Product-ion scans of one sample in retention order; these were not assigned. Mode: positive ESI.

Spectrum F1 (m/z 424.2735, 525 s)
50-100%: 252.264 | 20-50%: 270.279 | 5-20%: 253.265 320.292 381.203 354.172 389.251 156.966 178.117 198.093 361.270 350.233 308.903 318.684 316.177 232.120 147.116 214.943

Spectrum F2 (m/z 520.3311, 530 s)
50-100%: 184.070 | 20-50%: 104.105 | 5-20%: 520.330 502.314 185.073 125.000 | 0-5%: 341.235 429.946

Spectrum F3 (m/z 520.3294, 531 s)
50-100%: 184.070 | 5-20%: 104.106 185.074 520.329 124.997 | 0-5%: 337.264

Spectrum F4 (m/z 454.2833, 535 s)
50-100%: 313.270 | 20-50%: 314.271 | 5-20%: 311.253 257.238 203.182 315.266 189.160 215.176 201.156 173.127 123.115 187.144 275.247 239.229 161.128 191.179 155.067 237.216

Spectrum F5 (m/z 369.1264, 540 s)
50-100%: 145.026 177.052 | 20-50%: 253.082 161.059 285.107 | 5-20%: 175.015 303.138 151.073 146.031 275.889 108.023 178.050 214.079 134.041 219.072 150.067 152.037 215.141

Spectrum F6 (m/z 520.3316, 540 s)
50-100%: 184.070 | 20-50%: 479.307 518.333 | 5-20%: 517.361 517.336 337.263 520.326 518.272 154.936 313.269 214.116 258.111 245.166 339.217 269.936 335.191 146.975 104.107

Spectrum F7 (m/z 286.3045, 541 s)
50-100%: 268.296 | 20-50%: 269.300 | 5-20%: 159.118 286.302 162.942 210.969 145.029 98.981 147.064 236.138 105.067 137.128 195.931 239.030 69.946 165.016 221.097 187.115

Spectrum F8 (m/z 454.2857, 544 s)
50-100%: 313.267 | 5-20%: 314.272 282.273 155.008 | 0-5%: 95.086 239.232 124.012

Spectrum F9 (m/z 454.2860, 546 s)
50-100%: 313.268 | 20-50%: 314.271 282.274 | 5-20%: 173.020 155.008 239.232 98.983 | 0-5%: 109.100

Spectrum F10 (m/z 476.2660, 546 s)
50-100%: 433.227 313.268 165.088 | 20-50%: 415.208 | 5-20%: 161.131 434.226 166.094 135.117 314.273 205.115 321.149 308.936 187.143 201.163 149.132 243.067 295.904 314.169

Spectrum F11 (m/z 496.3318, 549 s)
50-100%: 184.071 | 5-20%: 104.106 496.331 124.998 185.073 313.267

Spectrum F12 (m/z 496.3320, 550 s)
50-100%: 184.071 | 5-20%: 104.107 496.333 124.999 185.073 | 0-5%: 313.267

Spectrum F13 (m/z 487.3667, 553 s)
50-100%: 487.363 | 20-50%: 147.115 369.076 | 5-20%: 329.188 363.962 429.300 105.067 103.055 401.225 386.398 428.254 189.056 433.287 93.069 245.229 287.244 396.176 168.995

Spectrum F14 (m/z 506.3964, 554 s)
50-100%: 506.396 104.106 | 20-50%: 184.070 | 5-20%: 109.098 231.133 132.100 327.150 160.117 105.116 309.050 134.107 377.301 277.145 136.930 378.302 114.091 293.202 320.305

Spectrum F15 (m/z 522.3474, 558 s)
50-100%: 184.070 | 5-20%: 185.073 339.286 520.380 124.999 | 0-5%: 107.048 150.134 437.156 213.010 163.144 284.148 412.765

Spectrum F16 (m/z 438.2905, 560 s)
50-100%: 266.280 | 20-50%: 284.290 267.283 | 5-20%: 155.007 438.292 364.249 285.294 421.281 420.278 98.986 268.285 | 0-5%: 142.023

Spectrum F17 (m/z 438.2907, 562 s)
50-100%: 266.280 | 20-50%: 284.290 267.283 | 5-20%: 155.009 438.290 420.279 364.255 | 0-5%: 285.296

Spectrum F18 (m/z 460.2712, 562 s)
50-100%: 417.229 | 20-50%: 176.989 418.236 165.089 | 5-20%: 107.083 166.092 211.972 399.219 167.034 152.076 174.091 234.166 389.291 184.050 367.333 145.106 238.069 238.100

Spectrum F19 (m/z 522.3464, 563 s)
50-100%: 184.071 | 20-50%: 104.107 | 5-20%: 522.348 339.282 185.072 504.339 124.999 173.016 | 0-5%: 505.333 258.107

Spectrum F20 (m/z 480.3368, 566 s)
50-100%: 184.071 104.107 480.337 | 20-50%: 124.999 240.095 181.023 | 5-20%: 166.061 339.283 105.109 185.074 165.089 308.289 | 0-5%: 182.027

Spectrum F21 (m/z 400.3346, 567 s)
50-100%: 400.333 | 20-50%: 175.153 341.263 121.098 144.100 | 5-20%: 203.178 149.132 398.367 195.128 72.092 344.148 214.015 327.183 162.942 109.099 297.222 108.089 256.209

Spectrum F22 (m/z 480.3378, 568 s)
50-100%: 184.071 480.335 104.106 124.998 | 20-50%: 181.023 240.093 | 5-20%: 166.060 339.284 165.087 185.074 308.285 105.109 98.984 | 0-5%: 205.118

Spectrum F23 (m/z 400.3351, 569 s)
50-100%: 400.335 | 20-50%: 343.153 144.103 | 5-20%: 256.117 311.176 341.272 187.145 109.100 118.929 134.884 214.058 141.069 186.024 133.062 137.061 321.196 150.095 184.061

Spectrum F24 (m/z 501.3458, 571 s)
50-100%: 501.348 | 20-50%: 499.367 | 5-20%: 293.206 173.015 94.067 445.267 443.240 459.249 499.305 457.318 130.087 60.894 183.038 340.306 150.054 191.062 225.070 330.705

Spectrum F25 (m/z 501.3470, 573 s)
50-100%: 501.348 | 5-20%: 443.243 499.367 337.268 104.107 293.199 445.260 240.268 343.261 179.071 376.233 293.264 51.975 322.808 364.298 330.250 137.131 325.707

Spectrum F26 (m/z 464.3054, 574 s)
50-100%: 292.296 | 20-50%: 310.306 293.293 464.304 | 5-20%: 446.299 165.088 309.171 292.336 327.176 166.095 98.981 189.124 327.283 107.084 155.008 149.094 311.312 173.024

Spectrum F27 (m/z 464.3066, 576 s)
50-100%: 292.295 | 20-50%: 310.307 293.296 155.008 | 5-20%: 464.309 98.984 446.292 189.121 391.271 311.314 390.266 152.140 294.305 140.065 | 0-5%: 152.079 312.312 447.300 149.127

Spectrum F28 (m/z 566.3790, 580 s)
50-100%: 165.089 | 20-50%: 293.206 427.353 | 5-20%: 294.210 166.089 549.244 325.205 359.239 142.041 505.436 191.105 484.318 376.102 121.062 357.282 365.147 179.143 347.182

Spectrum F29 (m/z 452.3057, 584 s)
50-100%: 280.295 | 20-50%: 281.300 98.984 155.007 298.306 | 5-20%: 337.200 192.949 95.047 237.116 147.107 203.172 351.149 265.127 355.206 452.308 171.110 213.047 378.263

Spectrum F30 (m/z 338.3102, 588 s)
50-100%: 268.296 338.310 | 20-50%: 269.299 | 5-20%: 254.283 255.284 323.269 270.299 215.177 105.066 267.203 187.142 | 0-5%: 280.225 241.190

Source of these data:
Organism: Homo sapiens
Instrument: maXis
Study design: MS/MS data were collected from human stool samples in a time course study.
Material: stool
Method: maXis instrument, MS/MS
Project: Human Stool Study from Human Stool
Accession: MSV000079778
